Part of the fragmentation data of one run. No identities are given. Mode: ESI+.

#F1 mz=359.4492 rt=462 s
strong (>30%): 249.2653 265.2464 267.2654 267.3001 268.2599 285.2656 285.3206 303.2234 319.2256 337.1986 338.3359 340.2089 340.2860 341.2181 341.3012 342.3039 357.2605
medium (5-30%): 187.0538

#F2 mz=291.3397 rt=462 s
strong (>30%): 98.0606 114.0921 142.1288 160.1342 161.1340 207.1706 208.9846 223.0979 229.1090 273.1051 273.2178 289.2195
medium (5-30%): 160.9269 224.8818 289.1179

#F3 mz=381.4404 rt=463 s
strong (>30%): 107.0849 177.0508 193.1969 201.0471 205.0252 207.9503 209.1832 238.0437 248.1387 306.2029 323.2307 325.2193 331.2181 360.3286 365.2996 379.2068 379.2814 379.3424

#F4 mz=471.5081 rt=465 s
strong (>30%): 195.1739 201.1232 207.1389 245.1042 269.1633 315.1499 332.3052 345.2483 346.2547 348.3128 392.0349 409.3478 412.0994 419.8062 447.2896 469.2647 469.3645 469.7908

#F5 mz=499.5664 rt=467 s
strong (>30%): 98.1002 102.0634 135.1178 175.1458 176.1429 189.1613 191.1769 217.1903 239.2306 242.1263 249.1845 250.0046 250.1871 337.7292 377.2648 439.3565 440.3615 497.3600

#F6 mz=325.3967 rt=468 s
strong (>30%): 89.0502 129.9906 141.1267 151.1499 153.0888 153.1222 155.1069 169.1247 189.1640 233.2343 245.2300 251.2433 261.2172 264.9660 279.2294 280.2397 284.2972 304.2673

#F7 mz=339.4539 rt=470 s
strong (>30%): 162.9862 175.1185 237.1457 276.2191 279.2502 281.1755 285.2274 294.2256 295.1900 295.2686 296.1926 303.2364 303.7331 313.2038 314.2015 331.2140 337.1083 337.2733

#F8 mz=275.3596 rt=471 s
strong (>30%): 257.2454
medium (5-30%): 137.1303 156.0723 157.1680 195.1132 203.1749 205.1766 211.9759 229.9928 258.2510 258.2935 273.0905 273.1681 273.6978

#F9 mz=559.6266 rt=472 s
strong (>30%): 301.2086 302.2129
medium (5-30%): 141.1627 167.1015 173.0754 209.1603 234.1516 239.2376 299.2579 303.1777 393.2103 421.7251 499.6801 517.7579 527.0176 537.9691 550.5916 557.9938

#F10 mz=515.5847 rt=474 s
strong (>30%): 97.0642 99.9694 103.0730 159.1147 166.0307 215.1103 257.2545 261.1089 329.7569 381.1471 386.0500 436.3278 453.2651 453.3392 483.4933 512.9650 513.3492 513.7946

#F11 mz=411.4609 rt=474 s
strong (>30%): 143.0295 258.0535 263.1482 276.8108 287.0444 295.1825 313.1963 319.2934 321.1665 354.2844 362.2011 371.2859 391.2163 393.3564 400.7075 403.7245 409.3254 409.3657

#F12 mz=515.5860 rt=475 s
strong (>30%): 153.0861 171.1021 179.8982 219.1215 321.2401 339.2851 339.6884 344.2661 370.7226 377.2994 381.2755 385.2842 433.2948 458.4699 507.3651 512.3075 513.2267 513.3298

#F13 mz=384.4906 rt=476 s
strong (>30%): 338.3390 339.3419
medium (5-30%): 94.0705 153.1255 225.0612 226.2210 270.9689 282.8124 303.3027 314.0105 321.3196 326.6532 337.1187 338.9406 340.3549 341.1864 342.2384 367.2328

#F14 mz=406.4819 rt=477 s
strong (>30%): 107.9228 177.1124 195.1160 196.1263 210.0248 251.1638 265.2638 272.7276 315.1754 319.1906 321.2060 339.2449 360.3184 361.3215 363.2096 376.2374 384.2735 393.2819

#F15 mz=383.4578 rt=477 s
strong (>30%): 154.1417 338.3395 339.3414
medium (5-30%): 93.0754 128.1030 203.1976 239.1291 257.1308 273.0629 285.1733 301.9770 319.2546 321.2025 321.3081 323.2599 341.1801 342.1907 381.3351

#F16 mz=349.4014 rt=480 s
strong (>30%): 211.7700 219.1861 288.9118 307.0045 307.3568 339.7982 343.9521 346.2070 347.1629 347.2577
medium (5-30%): 307.2696

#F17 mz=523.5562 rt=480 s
strong (>30%): 476.2832 520.3353 520.3677 521.3431
medium (5-30%): 165.0526 173.0885 198.8666 209.0798 283.1436 365.0280 373.7515 374.1786 379.3389 429.0552 434.8617 460.3250 482.3781 522.0320

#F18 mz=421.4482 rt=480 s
strong (>30%): 95.0864 166.9833 167.1762 227.1946 239.2519 282.0865 339.2043 342.2640 366.0324 380.1959 391.3304 419.0732 419.1371 419.1478 419.2687 419.3139 419.3520 419.8516

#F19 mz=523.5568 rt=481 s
strong (>30%): 521.3435
medium (5-30%): 88.0091 171.1151 173.0782 185.0050 185.1322 221.1498 318.9418 356.0623 360.6768 366.1165 375.2075 424.7509 505.4934 517.3148 520.3561 521.1099 521.4102

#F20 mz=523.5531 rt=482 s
strong (>30%): 521.3400
medium (5-30%): 143.0703 165.0121 166.0592 193.1533 217.1029 242.2691 251.1704 333.3084 379.2816 387.6790 395.3173 430.9667 465.3734 467.8407 506.3803 520.8517 521.5331

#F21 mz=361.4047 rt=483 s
strong (>30%): 170.2029 249.2535 341.3048 359.1258
medium (5-30%): 149.1359 158.9645 167.1765 167.1997 239.1663 249.7721 267.2726 268.2835 285.2707 333.2866 342.3057 359.1711 359.2578 359.3408

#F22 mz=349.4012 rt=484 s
strong (>30%): 92.9489 106.9453 139.9646 140.0022 140.0682 229.1067 233.2274 268.2477 290.1924 308.3316 308.9189 309.2058 310.3020 333.3157 335.1237 346.6560 347.2564 347.2912

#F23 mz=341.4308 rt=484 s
strong (>30%): 122.9733 136.0027 163.0714 163.1514 202.8179 233.2243 268.2737 281.2489 286.2803 293.2486 300.2785 303.3033 339.1757 339.2050 339.2930
medium (5-30%): 169.1584

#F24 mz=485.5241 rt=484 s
strong (>30%): 106.0704 151.1084 159.1201 173.0968 208.1318 209.8233 219.1984 265.2544 289.1730 312.3138 315.2394 331.3169 334.2682 346.2374 395.8159 427.2832 445.3617 483.3796

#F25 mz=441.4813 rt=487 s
strong (>30%): 133.0187 137.1329 169.0963 175.1449 185.1325 190.1588 209.1234 214.1954 274.2549 315.2288 324.3346 381.3142 381.3500 393.3929 424.3210 439.2391 439.3425 439.4101

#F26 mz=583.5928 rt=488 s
strong (>30%): 281.2654 311.2875 312.2924 349.3024 363.2250 377.3075 381.2919 421.2439 471.2036 515.3212 575.3123 580.3564 580.4120 581.3867 581.4331 581.6202 581.8535 581.9130

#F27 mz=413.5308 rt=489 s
strong (>30%): 119.0898 133.0944 191.0653 199.1420 201.0984 254.2037 255.2136 370.1141 395.3645 396.3672 411.2326 411.3496
medium (5-30%): 156.9861 160.1256 171.1127 197.1309 329.1904 388.2197

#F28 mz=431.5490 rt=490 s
strong (>30%): 122.0921 123.1167 161.1394 214.1688 215.1691 216.1773 232.1345 232.1861 245.0645 262.7356 275.1881 311.3297 352.3288 385.2027 395.3727 397.2740 413.3783 414.3821

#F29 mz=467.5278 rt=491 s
strong (>30%): 169.9023 183.1182 190.0244 219.1749 244.9899 265.1864 298.2750 298.3403 329.2624 366.8942 375.1811 388.2239 403.2059 407.3360 415.2903 425.3218 465.1674 465.1975

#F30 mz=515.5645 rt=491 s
strong (>30%): 135.0437 187.1524 203.1241 223.1254 227.1382 237.1917 243.1247 275.1256 311.3053 321.2493 345.1978 381.2879 419.3350 427.2898 437.3603 449.3221 451.2065 513.3625

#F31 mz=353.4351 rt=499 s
strong (>30%): 191.1886 211.1333 235.0200 261.2276 295.2767 313.2912 314.2899 331.2980 351.2141 351.3451
medium (5-30%): 99.0166 134.9993 149.0942 177.1647 184.0740 314.3134 318.2238 343.2842

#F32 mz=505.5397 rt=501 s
strong (>30%): 89.9045 112.9579 117.0420 134.9994 165.0884 204.1828 278.0504 311.2905 437.2343 448.1112 449.3083 456.8350 466.3301 469.1662 473.3347 485.4773 502.8548 503.3401

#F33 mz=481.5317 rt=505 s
strong (>30%): 131.0791 207.1647 269.0718 269.3167 302.9279 314.9944 339.2477 434.7206 436.4102 449.6705 451.3092 452.4174 463.3605 465.3588 467.3914 479.2401 479.3392 479.4057

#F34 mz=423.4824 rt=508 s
strong (>30%): 99.0778 135.1169 142.0835 199.0316 218.1409 271.1186 273.1144 276.2342 287.1009 341.2005 343.2171 343.7961 359.2162 376.9618 383.3713 397.2205 421.2255 421.2704

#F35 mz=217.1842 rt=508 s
strong (>30%): 95.0124 102.0610 118.0146 131.1131 169.0798 172.0502 177.8271 189.1658
medium (5-30%): 173.0435 181.9236 192.1745

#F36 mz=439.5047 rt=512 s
strong (>30%): 109.0976 119.0870 201.1539 218.9910 251.2415 260.2919 293.1099 323.1977 374.9554 379.2214 399.1581 411.3637 413.1819 435.1093 437.2335 437.2787 437.3326 437.3911

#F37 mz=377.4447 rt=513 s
strong (>30%): 128.9508 156.9854 161.0933 161.1311 173.0750 191.0700 199.0485 200.0576 266.1905 308.9838 318.3191 341.3029 375.1406 375.2061 375.2563
medium (5-30%): 228.0706 375.0858 375.2871

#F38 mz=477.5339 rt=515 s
strong (>30%): 201.0495 207.0727 221.1489 250.1420 270.9777 272.0006 333.7390 363.2952 373.1965 399.7268 401.3437 454.9853 460.3747 474.3598 474.8193 475.2704 475.3363 475.3962

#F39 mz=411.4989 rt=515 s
strong (>30%): 118.9806 123.9543 143.0861 154.0941 185.1477 242.1036 247.0547 257.1488 261.1723 355.2465 364.9279 366.8387 367.1704 382.2149 396.4157 403.4074 409.1993 409.4126

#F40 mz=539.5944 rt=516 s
strong (>30%): 119.0849 177.1247 229.1689 237.1446 264.2430 337.2127 340.0029 387.7125 410.4485 458.9332 477.3641 510.3389 510.8478 511.3471 536.2662 536.3768 537.2849 537.4143

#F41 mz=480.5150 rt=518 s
strong (>30%): 105.0803 234.2088 351.2039 351.7000 352.2115 369.1064 409.1674 410.9605 411.3438 414.2912 427.6949 437.3162 460.3409 461.3575 473.3508 477.2249 477.8569 478.8172

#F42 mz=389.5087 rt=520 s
strong (>30%): 97.1051 111.1168 113.1304 127.1449 158.9637 175.1309 197.2231 255.2617 255.3207 305.1761 313.3107 347.2902 359.1354 371.2219
medium (5-30%): 117.0891 251.0084 360.1619 387.3286

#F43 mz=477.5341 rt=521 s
strong (>30%): 117.0869 134.9968 185.1425 207.1015 304.2452 336.2523 341.9467 365.1184 389.2107 411.3358 413.2470 444.8116 450.0373 458.3876 459.2913 464.2729 475.1103 475.2404

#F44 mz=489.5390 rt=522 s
strong (>30%): 125.0893 174.9206 201.1544 226.9546 230.1192 233.1142 261.1376 273.1611 287.2196 306.7290 345.1450 408.2469 415.2079 450.4392 486.8240 487.1753 487.2755 487.3403

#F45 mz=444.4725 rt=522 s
strong (>30%): 163.1458 197.0131 210.1081 216.0480 217.1873 235.1818 293.3560 306.8893 315.0018 340.1833 344.2989 395.3794 418.2545 425.3738 441.3548 442.3342 442.6726 442.7689

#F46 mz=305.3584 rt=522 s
strong (>30%): 227.2544 234.1088 275.1709 289.1518 290.0153 302.1875 303.1014 303.3058 303.7010

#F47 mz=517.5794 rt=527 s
strong (>30%): 101.9508 109.0709 119.0809 135.0087 162.9275 315.0007 333.1878 361.2664 361.2966 421.0594 448.3178 515.3613
medium (5-30%): 233.1266 271.0081 454.6855 483.0384 501.4166 514.4263

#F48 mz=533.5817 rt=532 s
strong (>30%): 133.0300 135.0042 177.1067 262.2582 270.9821 297.2479 313.2600 318.9240 333.2316 447.4127 469.1106 504.5021 505.1847 530.9771 531.3723 531.6688 531.8657
medium (5-30%): 359.9818

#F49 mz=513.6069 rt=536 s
strong (>30%): 127.0329 142.9364 200.9454 226.9543 283.0594 287.8874 313.0021 327.1957 327.9202 381.2941 408.2023 468.9844 471.3768 475.2842 485.3670 493.3786 510.4254 511.4060

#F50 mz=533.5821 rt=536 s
strong (>30%): 135.0003 148.0777 255.0856 265.2501 279.8979 280.2642 312.1543 315.0066 370.9249 418.9870 429.1369 454.8035 466.9913 475.3492 477.4688 531.3198 531.3632 531.8795

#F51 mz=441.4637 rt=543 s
strong (>30%): 195.1683 202.0018 245.0637 273.0523 295.1136 295.8490 315.0050 315.8885 335.0313 344.8046 348.2607 375.1333 404.9603 410.3802 424.4218 439.1498 439.2312 439.3403

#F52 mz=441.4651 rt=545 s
strong (>30%): 136.0063 177.1560 199.8377 201.1676 217.1922 226.9506 270.9838 273.0612 304.9355 306.9333 345.0844 354.8634 405.1271 425.3682 438.2523 439.2901 439.3287 439.7574

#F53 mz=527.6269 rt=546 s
strong (>30%): 128.0549 183.0953 239.0230 256.0614 324.9811 380.2987 389.2725 394.2153 411.3469 433.3629 438.6981 446.7621 461.3821 479.3082 483.3202 525.2890 525.3719 525.4448

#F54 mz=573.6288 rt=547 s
strong (>30%): 117.0911 133.0845 135.0036 209.0272 209.1538 215.0453 279.2053 319.1749 334.1680 398.3990 435.9398 441.3033 473.3331 515.3591 542.8578 571.3644 571.4506 571.7209

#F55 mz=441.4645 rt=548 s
strong (>30%): 107.0826 239.9965 290.3636 315.0008 315.1633 327.9406 399.3290 426.3787 427.3654 435.9356 439.3575 439.6787
medium (5-30%): 307.8862 334.7939 395.0578 438.4278 441.4705

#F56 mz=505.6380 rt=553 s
strong (>30%): 117.1185 251.2266 255.3107 284.9608 310.0401 311.8403 313.3625 314.3675 315.0571 354.0692 429.4642 437.3150 442.3944 451.9852 466.4375 467.4480 503.4268 503.4581

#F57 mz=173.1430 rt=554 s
strong (>30%): 173.1396
medium (5-30%): 108.0205 134.1278 171.0579

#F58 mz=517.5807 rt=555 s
strong (>30%): 97.0629 161.0264 227.0313 229.1805 233.1990 234.2063 235.2064 315.1172 352.8741 365.2740 368.2470 397.4602 464.1196 467.0785 485.4635 492.3064 515.1125 515.6773

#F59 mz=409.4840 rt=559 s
strong (>30%): 78.0737 142.8436 203.0637 219.1797 244.0318 267.1906 271.0727 301.0999 305.3036 308.2807 336.8592 339.0728 342.1030 342.1803 388.6637 391.4742 407.1511 407.4403

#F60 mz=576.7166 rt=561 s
strong (>30%): 135.0273 191.1380 201.0074 206.1238 227.0015 271.0211 305.0260 313.3647 317.2234 318.2238 373.8676 390.2586 446.1869 517.4683 545.9721 573.4468 574.5117 574.6102

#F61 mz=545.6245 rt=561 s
strong (>30%): 125.1550 135.0242 156.1006 239.1647 261.1973 262.1856 269.0027 271.0295 272.1256 341.1070 398.0299 407.0253 409.3936 428.9246 481.3595 542.6385 542.8008 543.4826

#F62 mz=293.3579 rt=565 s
strong (>30%): 160.1312
medium (5-30%): 116.1055 140.1080 158.9622 161.1354 171.1200 207.9845 219.1679 226.9510 249.1452 252.1538 273.2160 291.2252 291.7212

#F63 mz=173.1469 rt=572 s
strong (>30%): 78.0924 91.1271 107.0904

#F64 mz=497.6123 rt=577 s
strong (>30%): 134.9995 226.9487 228.2840 228.9459 294.9281 298.2729 316.0042 362.9265 428.9864 430.9174 433.2130 439.1934 494.2911 494.5706 495.2649 495.3756 495.5882 495.7079

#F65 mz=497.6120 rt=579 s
strong (>30%): 140.0962 226.9987 228.0062 231.1664 261.1906 314.2502 373.1695 375.1559 409.2351 427.2888 434.3481 459.0356 461.9139 477.0618 481.3835 494.5054
medium (5-30%): 308.2780 377.4529

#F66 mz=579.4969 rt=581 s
strong (>30%): 164.9570
medium (5-30%): 125.1574 142.9661 166.9510 210.9726 283.3391 310.0285 408.0416 447.4538 509.0349 515.4623 557.4224 570.0050 576.6046 576.9918 577.0348 577.2117 577.5765

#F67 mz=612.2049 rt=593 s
strong (>30%): 135.0032 253.0713 270.9804 451.3708 474.9363 477.0842 525.4031 542.9480 557.3182 567.4788 581.4089 581.9139 590.6481 609.0789 609.4274 609.4452 609.7332 610.0771

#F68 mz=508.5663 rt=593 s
strong (>30%): 142.9393 294.8021 336.0073 370.9966 492.0866 492.4796 493.4781
medium (5-30%): 203.0610 252.2995 264.2640 273.1900 285.1250 381.3439 390.7894 438.1895 475.4644 494.4776 506.3295

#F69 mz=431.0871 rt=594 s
strong (>30%): 226.9487
medium (5-30%): 158.0220 164.8786 184.1529 209.0679 226.2650 228.8073 228.9488 294.9314 331.1115 353.8591 362.9226 428.3023 428.3765 429.1717 429.2589 429.3144 429.3943

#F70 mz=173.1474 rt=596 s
strong (>30%): 93.8835 107.9682 119.0678 128.1320 158.9686 159.0891 160.9720 161.0907 171.0884
medium (5-30%): 137.1789

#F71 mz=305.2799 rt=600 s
strong (>30%): 170.9555 191.1355 223.1264 294.7870 303.1062 303.1649

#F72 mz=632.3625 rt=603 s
strong (>30%): 181.1245 184.8823 185.1340 214.0016 273.1725 334.8398 394.8738 429.9873 453.1760 561.0899 567.7367 569.0983 584.3661 589.2442 593.3814 596.5120 609.7308 630.4824

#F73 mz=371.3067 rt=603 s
strong (>30%): 369.3789
medium (5-30%): 175.1517 190.9074 216.0002 268.9986 284.2677 307.0301 318.8964 322.2382 324.3133 325.1955 325.3252 368.4211 369.1385 369.1691 369.2948 369.4521

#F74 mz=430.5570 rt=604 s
strong (>30%): 244.1445 309.2727 311.2905
medium (5-30%): 109.0273 123.9435 139.9922 310.2734 312.3071 313.2974 368.9245 387.1337 388.1332 390.1273 413.3534 427.1367 428.2066 428.3384 428.3737

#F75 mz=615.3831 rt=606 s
strong (>30%): 222.0905 250.9886 266.0305 294.1044 355.0807 358.0594 367.9697 373.0793 611.4617 611.9630 612.0529 612.1767 612.4843 612.7730 612.9838 613.2936 613.4728 613.5696

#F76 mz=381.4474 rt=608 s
strong (>30%): 158.9608 164.1404 207.9405 215.0650 225.0833 338.3586 377.1600 379.3296
medium (5-30%): 198.8316 378.1229

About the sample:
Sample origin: Homo sapiens
Instrument: maXis
Preparation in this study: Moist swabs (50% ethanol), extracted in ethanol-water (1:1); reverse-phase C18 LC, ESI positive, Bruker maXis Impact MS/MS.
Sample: extract: ethanol-water (1:1); material: skin swab; clinical group: healthy; method: electrospray ionization (positive), C18 reverse phase, maXis Impact
Data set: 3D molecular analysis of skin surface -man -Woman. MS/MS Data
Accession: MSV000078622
